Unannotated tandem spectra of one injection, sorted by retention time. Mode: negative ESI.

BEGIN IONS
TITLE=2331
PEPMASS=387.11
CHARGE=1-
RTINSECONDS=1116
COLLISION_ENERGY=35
179.00 2
341.20 100
369.17 2
END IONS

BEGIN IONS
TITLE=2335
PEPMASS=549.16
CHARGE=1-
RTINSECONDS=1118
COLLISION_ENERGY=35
503.19 100
END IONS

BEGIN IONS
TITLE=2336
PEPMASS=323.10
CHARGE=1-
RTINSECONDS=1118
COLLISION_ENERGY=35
100.95 19
112.89 39
119.01 6
124.96 8
142.92 27
155.00 6
160.98 100
167.01 6
178.99 16
203.07 15
215.00 6
221.10 22
233.03 97
235.11 4
263.03 5
275.03 7
277.21 9
305.15 42
END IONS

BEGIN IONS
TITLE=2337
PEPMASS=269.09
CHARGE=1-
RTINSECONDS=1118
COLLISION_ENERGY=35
88.86 56
112.91 2
119.01 2
131.02 2
142.89 4
148.97 1
160.97 4
178.90 100
END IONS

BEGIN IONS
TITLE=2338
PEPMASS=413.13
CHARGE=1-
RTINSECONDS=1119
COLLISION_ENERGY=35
130.69 1
142.93 1
160.88 3
178.99 3
233.14 6
251.16 3
262.10 1
263.02 3
269.16 1
323.14 100
352.08 3
352.98 2
366.22 11
367.15 18
369.27 3
395.11 7
396.41 3
END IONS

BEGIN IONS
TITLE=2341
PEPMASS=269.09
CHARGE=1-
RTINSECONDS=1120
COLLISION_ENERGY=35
88.88 58
100.99 1
113.01 2
118.86 2
130.83 1
142.98 5
149.00 1
160.92 7
178.99 100
END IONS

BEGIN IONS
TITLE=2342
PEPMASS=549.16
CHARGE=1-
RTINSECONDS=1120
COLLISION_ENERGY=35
279.10 1
368.97 1
429.43 1
459.31 2
503.23 100
503.86 2
531.40 5
END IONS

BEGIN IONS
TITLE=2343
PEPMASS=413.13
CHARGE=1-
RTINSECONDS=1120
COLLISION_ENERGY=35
145.04 1
161.03 2
179.00 4
232.59 1
233.22 4
251.19 4
262.94 3
305.01 1
323.10 100
353.45 1
365.88 2
367.10 8
395.16 7
END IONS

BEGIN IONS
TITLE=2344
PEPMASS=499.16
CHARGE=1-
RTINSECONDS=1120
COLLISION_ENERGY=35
155.12 4
155.83 1
173.09 55
174.04 2
191.09 100
192.10 6
204.93 7
220.91 2
233.02 2
306.98 1
319.00 3
320.93 2
353.12 22
439.17 17
463.19 1
479.44 3
481.31 17
482.18 3
END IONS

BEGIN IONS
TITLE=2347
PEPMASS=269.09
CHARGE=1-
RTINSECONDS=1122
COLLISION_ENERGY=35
88.94 56
112.98 2
118.95 4
130.96 1
143.05 4
160.98 6
179.01 100
END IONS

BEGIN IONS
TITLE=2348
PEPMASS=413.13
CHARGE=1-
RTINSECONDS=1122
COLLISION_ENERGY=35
178.99 3
221.00 3
233.13 7
251.17 5
263.02 4
305.12 1
323.16 100
341.23 2
366.15 4
367.26 5
395.27 4
END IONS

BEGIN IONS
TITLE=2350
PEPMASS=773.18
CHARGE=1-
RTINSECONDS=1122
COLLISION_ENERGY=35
272.19 5
306.14 16
338.07 9
406.24 2
424.17 2
466.12 6
468.22 6
482.21 10
500.16 7
593.19 4
611.19 100
635.10 6
644.23 9
653.19 10
683.27 4
711.25 10
729.23 9
755.20 10
END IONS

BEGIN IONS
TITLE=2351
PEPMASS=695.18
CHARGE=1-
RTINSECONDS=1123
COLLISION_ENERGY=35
224.16 4
419.32 6
442.78 9
489.33 17
504.32 6
532.19 8
533.35 100
575.51 6
582.38 9
604.38 5
605.27 68
605.90 13
614.62 6
617.53 8
635.25 12
647.49 7
665.59 5
677.50 21
END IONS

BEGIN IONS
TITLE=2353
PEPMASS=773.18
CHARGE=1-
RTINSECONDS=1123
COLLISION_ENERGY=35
272.08 4
304.21 3
306.21 15
338.11 8
406.26 3
466.31 6
468.29 4
482.26 11
500.23 7
593.31 4
611.24 100
635.24 4
644.22 7
653.26 8
683.30 5
711.26 12
729.20 9
755.32 7
END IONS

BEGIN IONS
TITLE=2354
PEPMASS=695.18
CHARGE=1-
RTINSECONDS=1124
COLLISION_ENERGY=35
295.07 5
489.36 20
515.27 12
533.41 100
543.60 3
561.43 11
573.47 3
575.54 21
580.04 4
591.50 5
605.36 98
606.05 2
618.33 2
635.50 10
647.42 9
651.32 8
659.46 2
677.25 18
END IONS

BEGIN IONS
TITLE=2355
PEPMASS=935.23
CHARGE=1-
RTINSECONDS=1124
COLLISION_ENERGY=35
306.20 8
466.16 7
468.26 5
482.18 5
500.19 8
611.20 48
644.36 6
653.27 10
711.32 18
729.29 13
755.20 9
771.19 5
773.23 100
815.30 22
845.34 6
873.31 17
891.36 15
917.15 9
END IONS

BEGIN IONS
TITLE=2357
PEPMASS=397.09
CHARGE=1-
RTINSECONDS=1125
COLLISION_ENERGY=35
153.97 7
191.00 18
217.12 24
221.94 14
241.02 6
265.87 16
282.24 22
290.99 34
301.20 37
309.37 14
323.17 62
335.15 100
337.03 9
350.84 25
353.45 8
354.21 11
361.39 6
378.58 28
END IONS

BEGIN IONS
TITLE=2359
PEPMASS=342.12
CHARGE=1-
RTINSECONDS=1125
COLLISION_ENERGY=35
101.02 1
161.07 3
178.95 1
180.03 31
222.08 20
252.04 100
262.19 2
264.12 5
280.12 5
282.04 9
294.16 53
324.14 15
END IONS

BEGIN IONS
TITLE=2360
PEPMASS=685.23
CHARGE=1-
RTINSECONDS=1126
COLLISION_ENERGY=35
222.14 3
252.01 25
264.26 1
276.07 2
282.06 3
294.15 6
302.97 1
321.02 1
323.97 2
342.15 100
343.07 6
457.34 2
503.37 5
504.19 2
539.06 1
581.24 4
666.62 3
667.33 18
END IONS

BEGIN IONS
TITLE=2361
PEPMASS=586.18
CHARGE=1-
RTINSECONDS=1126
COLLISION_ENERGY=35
264.15 8
304.02 21
316.03 12
334.21 14
341.19 15
368.06 8
371.26 17
394.50 21
395.37 19
405.48 24
424.05 13
434.30 8
465.96 34
468.22 9
496.03 100
550.38 24
567.33 13
568.24 27
END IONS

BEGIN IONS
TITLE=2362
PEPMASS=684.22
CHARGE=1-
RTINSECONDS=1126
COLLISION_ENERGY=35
226.35 5
251.99 16
294.15 10
298.11 4
341.55 22
342.23 100
359.27 7
432.29 9
435.33 5
472.22 4
483.33 4
503.28 43
504.25 5
521.27 4
522.27 9
593.42 11
623.42 9
639.05 4
END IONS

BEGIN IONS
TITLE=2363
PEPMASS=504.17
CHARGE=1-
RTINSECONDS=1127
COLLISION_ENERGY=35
160.98 5
162.96 4
178.93 10
180.07 67
190.10 9
202.15 5
220.09 4
238.16 5
251.98 40
262.15 8
264.10 8
306.17 15
323.08 14
324.10 100
342.15 5
414.19 15
432.22 7
486.19 6
END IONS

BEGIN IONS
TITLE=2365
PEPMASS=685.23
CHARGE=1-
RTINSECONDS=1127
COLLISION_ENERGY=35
222.08 2
251.97 27
276.21 3
282.14 2
294.20 9
324.06 2
342.07 100
343.11 5
344.98 2
363.05 1
503.23 30
504.20 4
521.21 3
539.17 3
581.20 4
625.42 2
639.23 1
667.14 25
END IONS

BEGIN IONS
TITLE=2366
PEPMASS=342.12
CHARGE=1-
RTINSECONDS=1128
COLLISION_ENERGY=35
100.95 1
161.02 3
179.26 3
180.07 34
222.08 13
252.00 100
262.12 2
264.16 4
280.13 2
282.13 6
294.11 52
324.13 10
END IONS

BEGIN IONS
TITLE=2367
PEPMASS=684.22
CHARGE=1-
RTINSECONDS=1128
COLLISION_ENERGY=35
222.25 3
227.04 2
251.96 24
282.17 2
294.10 11
341.43 4
342.17 76
390.12 2
431.18 2
459.37 3
482.66 2
503.25 100
504.22 2
521.48 6
564.01 4
593.63 3
594.44 3
645.51 2
END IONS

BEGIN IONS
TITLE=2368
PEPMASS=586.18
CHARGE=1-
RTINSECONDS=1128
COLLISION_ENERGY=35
290.23 19
342.30 50
355.07 40
368.20 24
391.86 20
400.12 16
405.30 100
406.17 22
408.38 25
424.19 26
466.02 40
470.19 26
482.27 41
496.11 38
526.16 36
542.34 18
544.17 22
568.33 19
END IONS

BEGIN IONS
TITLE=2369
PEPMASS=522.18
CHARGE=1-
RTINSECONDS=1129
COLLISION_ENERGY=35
160.99 14
194.96 7
236.16 10
340.63 15
341.26 100
342.28 9
357.75 12
360.26 47
389.31 13
401.74 51
407.25 16
414.20 7
432.49 12
462.37 12
477.10 9
477.98 12
486.36 27
504.28 49
END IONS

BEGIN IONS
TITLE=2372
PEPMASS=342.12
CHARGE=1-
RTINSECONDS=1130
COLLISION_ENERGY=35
100.96 2
113.00 1
160.96 3
178.99 4
179.99 37
222.14 12
252.06 100
262.22 1
264.06 4
280.22 1
282.18 9
294.10 53
306.05 1
324.05 10
END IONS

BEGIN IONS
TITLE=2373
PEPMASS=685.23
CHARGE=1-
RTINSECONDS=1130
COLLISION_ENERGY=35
252.00 17
276.15 2
282.20 1
294.12 7
303.12 1
341.52 6
342.17 57
343.14 4
345.15 1
503.22 100
504.25 8
521.14 5
539.01 1
581.22 3
625.04 2
667.28 28
END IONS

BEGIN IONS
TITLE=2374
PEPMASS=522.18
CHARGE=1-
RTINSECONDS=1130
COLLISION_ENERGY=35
160.98 6
178.91 7
180.23 3
252.31 2
263.13 6
279.14 2
323.02 2
341.21 100
356.03 3
360.20 5
432.15 4
446.50 2
448.52 3
458.25 2
460.35 2
486.10 5
492.38 4
504.26 15
END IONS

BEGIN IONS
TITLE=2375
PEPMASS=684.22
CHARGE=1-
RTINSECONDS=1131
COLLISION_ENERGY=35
222.06 1
252.10 7
276.08 2
294.19 5
324.11 1
341.63 5
342.24 32
503.23 100
END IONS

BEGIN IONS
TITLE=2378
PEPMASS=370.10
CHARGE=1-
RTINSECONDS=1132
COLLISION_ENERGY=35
161.04 1
161.98 1
323.15 67
324.21 100
END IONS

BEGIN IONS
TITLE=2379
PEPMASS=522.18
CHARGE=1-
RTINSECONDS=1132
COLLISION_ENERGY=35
160.99 15
178.93 18
180.20 6
221.28 5
262.85 7
322.65 17
341.11 100
342.23 4
359.19 4
360.35 11
402.33 7
407.33 5
432.34 16
460.23 2
468.47 2
486.45 2
504.56 7
505.20 3
END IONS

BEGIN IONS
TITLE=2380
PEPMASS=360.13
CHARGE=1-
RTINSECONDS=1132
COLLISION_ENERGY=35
113.04 5
118.90 5
131.00 3
143.02 6
148.87 1
160.90 6
178.92 100
180.07 48
269.36 1
298.41 4
299.50 2
313.16 1
315.32 5
316.12 2
342.19 2
END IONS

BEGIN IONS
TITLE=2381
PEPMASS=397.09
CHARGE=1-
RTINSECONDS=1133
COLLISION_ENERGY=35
161.10 5
211.06 5
234.98 6
249.02 9
256.20 5
289.18 4
293.11 7
307.05 13
323.24 100
324.95 4
334.52 9
335.33 76
351.07 48
353.22 15
361.13 9
367.13 14
369.26 10
379.15 37
END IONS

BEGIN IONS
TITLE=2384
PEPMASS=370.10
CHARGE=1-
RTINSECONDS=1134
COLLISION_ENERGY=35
323.17 36
324.10 100
END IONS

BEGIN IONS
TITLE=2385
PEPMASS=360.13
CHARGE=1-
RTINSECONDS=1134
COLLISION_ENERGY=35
113.00 5
119.00 4
130.93 4
142.89 11
160.98 12
163.03 1
178.91 100
179.97 59
215.23 1
269.12 2
270.19 1
298.15 9
300.03 1
313.28 1
315.40 2
323.12 1
332.23 1
342.18 1
END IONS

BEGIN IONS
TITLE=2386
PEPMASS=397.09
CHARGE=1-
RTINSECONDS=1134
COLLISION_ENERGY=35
161.13 1
215.62 2
233.35 2
235.33 7
245.27 1
251.11 1
263.00 3
293.18 2
305.79 2
307.24 2
323.22 100
335.13 22
336.17 2
349.74 1
351.10 47
353.15 2
369.29 7
379.19 13
END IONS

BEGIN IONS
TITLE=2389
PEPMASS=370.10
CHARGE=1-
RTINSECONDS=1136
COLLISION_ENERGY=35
323.12 50
324.14 100
END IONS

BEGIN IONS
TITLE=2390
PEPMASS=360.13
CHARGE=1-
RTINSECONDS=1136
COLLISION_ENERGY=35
113.01 7
118.93 7
131.04 5
142.99 7
161.00 10
178.95 100
180.02 69
237.12 2
255.97 2
298.27 7
299.23 5
300.20 2
313.10 5
316.22 1
323.18 2
324.11 4
341.12 2
342.19 4
END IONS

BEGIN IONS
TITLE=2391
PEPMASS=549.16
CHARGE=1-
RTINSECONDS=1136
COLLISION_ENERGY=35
179.91 5
304.02 1
341.07 2
351.05 1
369.18 33
387.35 2
486.36 1
503.40 19
504.27 100
506.23 1
532.23 1
END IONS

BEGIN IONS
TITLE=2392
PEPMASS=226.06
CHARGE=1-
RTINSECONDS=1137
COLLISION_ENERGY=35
144.33 2
154.87 1
178.94 22
180.04 100
182.07 2
184.06 2
195.99 2
207.88 3
END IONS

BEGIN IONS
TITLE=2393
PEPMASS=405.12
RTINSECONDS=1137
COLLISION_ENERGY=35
154.85 13
181.27 16
182.16 18
242.98 46
246.89 13
305.11 20
315.27 40
322.10 13
326.80 15
331.16 13
342.01 27
359.12 100
361.05 47
369.15 14
375.31 29
385.04 39
385.65 15
387.26 18
END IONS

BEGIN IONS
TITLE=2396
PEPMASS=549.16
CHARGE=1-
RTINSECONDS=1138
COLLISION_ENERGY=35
179.87 3
331.18 2
369.28 30
388.39 4
432.40 1
459.23 2
460.30 2
468.99 1
503.15 11
504.32 100
END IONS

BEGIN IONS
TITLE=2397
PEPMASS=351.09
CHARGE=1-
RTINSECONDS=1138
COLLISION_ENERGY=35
142.93 2
161.01 2
178.91 4
287.16 1
305.12 100
323.08 9
333.09 1
END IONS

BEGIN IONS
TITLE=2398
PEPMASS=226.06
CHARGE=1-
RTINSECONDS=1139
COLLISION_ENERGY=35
90.01 2
96.08 2
97.06 2
127.87 3
132.06 4
153.99 2
162.43 1
177.99 3
179.09 16
180.06 100
182.12 8
198.01 6
207.78 1
END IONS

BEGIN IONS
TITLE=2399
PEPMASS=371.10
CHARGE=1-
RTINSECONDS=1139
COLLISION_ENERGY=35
190.99 1
323.13 14
325.07 100
END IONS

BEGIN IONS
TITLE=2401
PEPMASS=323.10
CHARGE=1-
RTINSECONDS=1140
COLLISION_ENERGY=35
100.88 17
112.98 31
118.95 4
125.02 4
130.88 7
142.99 28
160.97 100
167.01 8
178.99 16
197.11 4
203.13 12
215.08 7
221.05 20
233.03 86
275.07 7
277.09 11
293.07 4
305.13 35
END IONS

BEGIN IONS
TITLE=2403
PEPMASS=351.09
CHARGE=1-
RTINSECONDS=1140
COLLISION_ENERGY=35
143.06 2
178.97 3
244.98 1
277.12 1
305.06 100
307.03 1
323.15 6
END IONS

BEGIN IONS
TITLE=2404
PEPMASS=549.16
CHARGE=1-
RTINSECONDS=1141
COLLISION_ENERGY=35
369.29 5
369.98 1
420.11 1
460.04 3
504.26 100
END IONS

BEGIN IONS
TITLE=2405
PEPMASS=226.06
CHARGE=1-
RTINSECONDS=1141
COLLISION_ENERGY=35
119.95 3
164.05 2
166.98 2
178.97 43
179.98 100
182.03 12
182.87 2
195.16 1
208.07 1
END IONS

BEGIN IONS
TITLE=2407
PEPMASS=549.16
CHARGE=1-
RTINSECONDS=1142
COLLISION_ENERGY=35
340.98 1
369.29 1
484.93 1
503.22 100
END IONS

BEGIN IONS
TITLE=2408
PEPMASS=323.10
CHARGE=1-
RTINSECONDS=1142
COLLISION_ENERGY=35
100.96 17
112.95 36
124.98 6
130.96 6
143.03 22
160.91 100
167.01 6
179.02 12
203.08 9
215.02 6
221.11 12
233.01 72
235.08 5
245.05 5
263.06 4
275.02 7
277.12 9
305.10 27
END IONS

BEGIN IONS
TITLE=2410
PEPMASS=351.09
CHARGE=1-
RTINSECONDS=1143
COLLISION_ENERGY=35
113.04 1
142.99 2
160.96 1
179.02 2
189.12 1
287.02 2
305.04 100
307.14 1
323.25 8
END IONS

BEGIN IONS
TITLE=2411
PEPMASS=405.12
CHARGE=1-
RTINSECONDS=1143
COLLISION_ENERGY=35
160.90 14
179.14 28
225.27 34
243.12 28
253.33 27
272.82 24
276.27 14
301.12 55
305.11 13
306.96 21
315.06 42
342.40 18
359.17 100
361.18 26
382.87 33
387.38 50
390.33 16
404.90 13
END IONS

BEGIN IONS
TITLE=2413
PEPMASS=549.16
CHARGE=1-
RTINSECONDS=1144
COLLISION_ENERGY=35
341.21 1
503.29 100
END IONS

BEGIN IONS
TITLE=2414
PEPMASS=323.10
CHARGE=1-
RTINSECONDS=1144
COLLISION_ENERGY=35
100.97 18
112.89 31
118.96 6
124.99 7
142.99 31
161.01 100
166.99 4
178.93 14
203.10 12
215.08 5
221.05 16
233.10 82
235.17 4
262.99 4
275.16 8
277.14 8
293.10 4
305.13 36
END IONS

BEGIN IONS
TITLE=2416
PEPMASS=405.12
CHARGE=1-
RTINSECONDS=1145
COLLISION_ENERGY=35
179.02 30
224.76 49
227.16 14
237.08 12
243.12 16
265.15 13
285.04 26
286.70 14
307.15 26
314.98 20
316.39 12
329.09 13
341.04 12
345.19 16
359.20 100
369.17 29
377.02 26
387.32 27
END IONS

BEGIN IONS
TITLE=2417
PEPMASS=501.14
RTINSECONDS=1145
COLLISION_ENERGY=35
158.92 55
161.01 25
178.91 89
209.11 8
219.27 9
221.09 28
250.83 7
262.83 45
281.02 12
321.18 25
322.95 10
340.66 36
341.26 100
411.14 15
455.39 34
457.28 23
482.59 13
483.47 9
END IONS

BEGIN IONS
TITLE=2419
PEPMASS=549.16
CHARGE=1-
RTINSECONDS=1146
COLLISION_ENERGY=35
503.32 100
END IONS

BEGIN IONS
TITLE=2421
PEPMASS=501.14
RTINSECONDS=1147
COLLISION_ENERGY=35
142.97 7
158.94 55
161.02 43
177.00 12
178.93 96
220.93 12
250.78 14
262.90 25
281.00 15
321.10 20
323.20 13
341.16 100
382.99 7
411.17 12
455.16 28
456.41 11
457.10 10
483.32 15
END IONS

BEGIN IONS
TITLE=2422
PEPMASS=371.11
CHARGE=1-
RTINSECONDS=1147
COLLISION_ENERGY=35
323.11 14
324.47 17
325.16 100
END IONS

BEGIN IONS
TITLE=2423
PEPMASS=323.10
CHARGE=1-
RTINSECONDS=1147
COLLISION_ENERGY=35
100.92 28
112.96 31
114.00 12
124.98 11
143.00 27
143.98 11
160.88 100
162.04 38
178.96 11
203.04 14
204.09 11
221.10 15
222.12 11
232.96 45
234.03 67
252.06 10
305.13 57
306.21 51
END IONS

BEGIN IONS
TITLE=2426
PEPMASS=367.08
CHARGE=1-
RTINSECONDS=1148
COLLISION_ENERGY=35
159.92 3
160.94 4
187.11 4
203.14 8
204.17 25
205.10 11
221.20 4
261.22 4
262.87 2
277.28 13
291.12 3
303.10 14
307.14 5
321.11 100
323.22 7
339.11 4
348.31 2
349.01 3
END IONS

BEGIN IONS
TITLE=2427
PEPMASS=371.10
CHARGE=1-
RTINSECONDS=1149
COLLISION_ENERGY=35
191.07 2
323.13 15
324.20 8
325.24 100
END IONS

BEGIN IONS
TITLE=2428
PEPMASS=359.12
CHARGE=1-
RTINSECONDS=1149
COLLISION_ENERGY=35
112.88 16
179.15 29
192.76 18
227.16 18
232.36 16
244.15 15
251.00 21
269.23 24
286.77 19
292.81 20
299.05 29
313.07 36
315.13 26
322.26 30
323.19 100
329.03 41
340.27 43
341.24 71
END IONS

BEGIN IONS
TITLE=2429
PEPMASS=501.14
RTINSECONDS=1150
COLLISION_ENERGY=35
158.90 47
160.96 33
177.00 22
178.98 100
221.13 25
262.68 8
303.22 9
320.92 20
340.60 24
341.25 84
386.27 15
410.18 9
411.27 8
441.12 8
455.26 20
456.72 9
465.28 15
483.44 15
END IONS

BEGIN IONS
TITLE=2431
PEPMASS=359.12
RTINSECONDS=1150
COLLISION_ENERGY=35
142.96 15
178.97 100
180.03 22
197.16 12
228.99 13
243.00 13
269.18 43
272.41 14
313.15 44
314.09 25
315.39 21
322.24 21
323.21 41
329.14 15
331.30 25
341.02 37
342.26 13
350.49 14
END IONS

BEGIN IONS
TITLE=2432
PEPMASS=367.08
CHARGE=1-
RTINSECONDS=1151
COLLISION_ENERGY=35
117.04 3
122.00 2
161.21 2
187.06 1
203.05 5
204.33 8
205.06 5
233.15 2
245.09 2
277.18 8
278.98 1
302.98 8
304.88 3
307.14 3
321.19 100
323.19 8
339.41 3
348.79 3
END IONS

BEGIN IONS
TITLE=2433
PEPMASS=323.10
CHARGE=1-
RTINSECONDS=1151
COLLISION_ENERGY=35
100.88 23
112.98 29
113.98 16
143.00 28
143.97 25
160.91 100
161.89 80
178.95 21
180.02 21
202.92 13
204.05 22
221.06 18
222.07 21
232.99 43
234.09 75
280.24 11
305.16 38
306.11 79
END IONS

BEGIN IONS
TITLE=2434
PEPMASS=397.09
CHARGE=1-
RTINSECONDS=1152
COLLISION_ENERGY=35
148.99 14
174.97 13
218.23 27
220.88 15
235.24 9
237.11 10
255.12 29
257.14 10
309.13 31
323.16 72
324.09 17
325.08 52
327.21 11
353.13 100
355.23 15
363.37 17
371.28 15
381.03 18
END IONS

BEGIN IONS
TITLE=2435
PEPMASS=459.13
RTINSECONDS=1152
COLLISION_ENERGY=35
179.07 6
234.98 5
257.04 6
280.91 5
297.37 8
329.31 7
341.24 12
367.29 7
368.62 10
369.27 10
383.37 12
412.59 24
413.21 100
415.30 12
421.23 5
431.17 9
440.23 9
441.26 13
END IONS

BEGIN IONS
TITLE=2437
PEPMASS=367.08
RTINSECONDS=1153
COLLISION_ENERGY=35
117.16 2
140.61 1
157.05 1
178.94 3
187.25 2
203.05 6
204.11 21
205.20 2
217.14 2
231.02 1
241.32 1
258.94 1
272.90 3
277.20 13
294.23 2
303.07 16
307.20 1
321.12 100
END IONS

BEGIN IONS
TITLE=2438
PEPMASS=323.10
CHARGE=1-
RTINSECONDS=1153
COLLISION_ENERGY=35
100.99 29
101.94 19
112.94 48
114.03 24
124.96 13
142.96 36
143.98 27
160.96 100
161.93 80
178.90 22
180.05 16
203.18 17
221.05 22
222.01 25
233.04 40
234.09 69
305.17 52
306.19 81
END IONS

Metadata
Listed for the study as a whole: food metagenome, blank sample
Instrument: LTQ-FT (Thermo Fisher Scientific)
This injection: food: Honey; organism: food metagenome
Dataset: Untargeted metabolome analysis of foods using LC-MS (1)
